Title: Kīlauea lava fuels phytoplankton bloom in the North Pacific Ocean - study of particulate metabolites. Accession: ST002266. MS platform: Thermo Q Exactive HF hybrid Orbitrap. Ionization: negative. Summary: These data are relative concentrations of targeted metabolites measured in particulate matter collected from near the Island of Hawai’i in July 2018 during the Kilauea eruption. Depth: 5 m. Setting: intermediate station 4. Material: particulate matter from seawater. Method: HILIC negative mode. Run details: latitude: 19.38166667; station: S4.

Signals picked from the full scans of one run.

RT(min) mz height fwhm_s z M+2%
13.50 207.953 7.3e4 9 - -
13.54 60.870 3.6e5 9 - -
13.54 241.895 1.0e5 10 - -
13.54 60.974 1.0e5 9 - -
13.54 208.950 8.2e4 20 - -
13.54 170.996 5.9e4 15 - -
13.58 89.023 8.3e4 20 - -
13.58 239.140 5.4e4 5 - -
13.59 103.039 8.4e4 154 - -
13.59 180.812 7.0e4 12 - -
13.59 280.906 6.6e4 8 - -
13.61 190.918 2.6e5 73 - -
13.61 233.155 6.3e4 18 - -
13.62 228.070 9.0e4 22 - -
13.64 227.784 1.2e5 17 - -
13.64 60.977 7.4e4 10 - -
13.66 61.114 3.7e5 4 - -
13.66 114.935 2.9e5 11 - -
13.66 117.928 6.5e4 9 - -
13.66 85.028 5.3e4 9 - -
13.67 241.895 1.2e5 4 - -
13.67 174.941 9.8e4 90 - -
13.69 172.976 7.9e4 9 - -
13.70 103.003 3.6e5 9 - -
13.70 121.028 3.4e5 11 - -
13.70 157.015 2.4e5 28 - -
13.70 60.967 1.9e5 5 - -
13.70 61.027 1.7e5 16 - -
13.70 134.981 8.8e4 20 - -
13.70 283.637 8.6e4 156 - -
13.70 84.008 7.4e4 17 - -
13.72 61.017 2.8e5 5 - -
13.72 73.028 1.6e5 50 - -
13.72 214.933 1.3e5 69 - -
13.72 60.974 8.7e4 24 - -
13.73 110.933 8.7e4 9 - -
13.73 240.896 7.1e4 19 - -
13.73 290.866 6.9e4 10 - -
13.75 61.115 3.8e5 7 - -
13.75 114.935 3.1e5 9 - -
13.75 107.035 1.5e5 9 - -
13.75 149.962 8.3e4 45 - -
13.75 176.817 7.7e4 7 - -
13.77 215.074 2.9e5 169 - -
13.77 210.059 1.8e5 26 - -
13.77 61.009 1.1e5 42 - -
13.77 99.925 6.2e4 29 - -
13.78 226.054 2.2e5 29 - -
13.78 93.033 2.1e5 52 - -
13.78 350.868 1.2e5 83 - -
13.81 115.003 1.8e5 16 - -
13.81 181.014 1.0e5 8 - -
13.81 89.023 7.9e4 26 - -
13.81 232.925 5.3e4 8 - -
13.83 101.060 1.8e5 41 - -
13.83 212.872 6.7e4 13 - -
13.83 207.051 4.3e4 5 - -
13.84 143.107 2.1e5 140 - -
13.84 223.798 8.6e4 84 - -
13.86 351.041 7.6e4 32 - -
13.86 114.901 6.0e4 7 - -
13.88 72.992 7.8e4 14 - -
13.89 61.036 1.7e5 17 - -
13.89 78.958 6.5e4 8 - -
13.91 156.942 2.3e5 69 - -
13.91 60.979 9.8e4 9 - -
13.92 83.024 3.5e5 6 - -
13.92 60.967 2.4e5 19 - -
13.92 96.976 1.1e5 29 - -
13.92 94.963 9.8e4 24 - -
13.94 114.935 3.7e5 9 - -
13.94 61.004 1.1e5 9 - -
13.94 87.008 8.2e4 26 - -
13.95 222.915 8.2e4 39 - -
13.97 314.882 1.4e5 65 - -
13.97 140.965 1.1e5 53 - -
13.97 190.975 7.4e4 27 - -
13.99 214.833 1.0e5 28 - -
13.99 171.138 1.0e5 39 - -
13.99 241.012 9.0e4 7 - -
13.99 295.068 9.0e4 8 - -
13.99 253.903 8.8e4 9 - -
13.99 61.009 8.0e4 5 - -
13.99 283.630 7.4e4 116 - -
13.99 117.928 7.0e4 9 - -
14.00 76.990 1.4e5 71 - -
14.00 110.933 6.7e4 6 - -
14.02 60.974 1.3e5 21 - -
14.02 103.039 6.7e4 11 - -
14.03 60.967 2.4e5 13 - -
14.03 256.891 2.2e5 62 - -
14.03 229.888 7.0e4 14 - -
14.03 198.954 4.9e4 5 - -
14.05 114.935 2.8e5 6 - -
14.05 198.968 1.7e5 8 - -
14.05 150.959 1.1e5 80 - -
14.07 61.115 3.2e5 5 - -
14.07 60.967 2.5e5 11 - -
14.07 64.000 8.1e4 8 - -
14.07 114.901 7.7e4 10 - -
14.07 146.045 7.2e4 8 - -
14.07 99.925 7.1e4 9 - -
14.07 223.931 5.6e4 7 - -
14.07 140.918 5.3e4 8 - -
14.08 60.870 3.7e5 6 - -
14.08 61.027 1.8e5 9 - -
14.08 227.785 1.1e5 17 - -
14.08 290.867 7.2e4 24 - -
14.10 238.908 1.2e5 40 - -
14.11 291.869 9.7e4 40 - -
14.11 190.975 6.5e4 9 - -
14.13 60.870 3.8e5 7 - -
14.13 61.017 3.2e5 12 - -
14.13 60.957 1.7e5 42 - -
14.13 61.003 9.6e4 10 - -
14.13 207.953 8.6e4 35 - -
14.13 133.017 7.3e4 18 - -
14.14 280.906 1.1e5 37 - -
14.14 85.028 7.3e4 20 - -
14.16 98.024 7.3e4 9 - -
14.16 84.008 7.3e4 9 - -
14.18 114.935 3.3e5 11 - -
14.18 135.944 1.8e5 74 - -
14.18 174.941 1.1e5 17 - -
14.19 222.930 3.7e5 64 1 -
14.19 134.981 8.8e4 32 - -
14.21 164.939 2.4e5 58 - -
14.21 158.008 1.9e5 14 - -
14.21 87.008 8.8e4 19 - -
14.21 115.003 7.7e4 12 - -
14.22 106.040 3.3e5 5 - -
14.22 118.965 1.3e5 22 - -
14.24 132.983 2.0e5 53 - -
14.24 253.903 8.2e4 6 - -
14.24 133.984 6.9e4 10 - -
14.24 232.925 6.4e4 14 - -
14.24 258.884 4.6e4 9 - -
14.25 60.967 2.1e5 15 - -
14.25 188.954 1.5e5 59 - -
14.25 249.884 8.4e4 5 - -
14.25 88.003 7.3e4 14 - -
14.27 206.952 2.5e5 60 - -
14.27 241.895 1.0e5 25 - -
14.27 184.938 5.6e4 12 - -
14.29 222.915 1.1e5 16 - -
14.29 176.956 7.7e4 34 - -
14.29 330.859 6.0e4 22 - -
14.32 117.928 1.9e5 9 - -
14.32 110.933 1.1e5 9 - -
14.32 89.023 6.1e4 8 - -
14.33 227.782 1.2e5 34 - -
14.33 94.963 1.1e5 23 - -
14.33 150.937 7.5e4 27 - -
14.35 114.935 2.8e5 6 - -
14.36 115.075 2.5e5 8 - -
14.36 223.046 2.0e5 6 - -
14.36 214.081 2.0e5 9 - -
14.36 109.040 1.4e5 16 - -
14.36 107.035 1.4e5 7 - -
14.38 205.160 2.6e5 186 - -
14.41 118.941 3.4e5 4 - -
14.41 60.967 2.4e5 4 - -
14.46 213.073 3.6e5 34 - -
14.50 197.922 3.6e5 22 - -
14.74 100.954 3.7e5 10 - -
14.77 331.842 2.8e5 10 - -
14.79 60.869 3.6e5 8 - -
14.79 348.870 2.6e5 10 - -
14.82 96.923 3.8e5 10 - -
14.82 238.880 2.6e5 22 - -
14.84 194.229 3.2e5 20 - -
14.85 96.934 2.5e5 12 - -
14.88 60.869 3.6e5 7 - -
14.91 278.880 2.1e5 10 - -
14.91 180.912 1.9e5 9 - -
14.93 98.966 2.5e5 14 - -
14.93 96.925 2.3e5 7 - -
14.93 170.883 1.5e5 29 - -
14.95 156.996 2.1e5 11 - -
14.95 218.894 1.6e5 14 - -
14.98 61.017 2.9e5 7 - -
14.98 137.940 2.2e5 23 - -
15.01 96.908 3.4e5 21 - -
15.03 96.910 3.6e5 8 - -
15.03 95.975 1.8e5 16 - -
15.03 89.023 9.7e4 37 - -
15.04 60.967 2.9e5 11 - -
15.06 60.966 2.7e5 12 - -
15.09 227.783 2.4e5 24 - -
15.09 141.001 1.6e5 49 - -
15.11 96.870 2.2e5 10 - -
15.11 564.724 2.1e5 45 - -
15.11 97.047 1.4e5 10 - -
15.12 214.080 2.8e5 26 - -
15.14 132.867 2.1e5 19 - -
15.16 87.044 2.1e5 17 - -
15.17 284.268 1.3e5 56 - -
15.17 95.979 1.1e5 16 - -
15.17 85.028 1.0e5 7 - -
15.19 180.912 3.1e5 13 - -
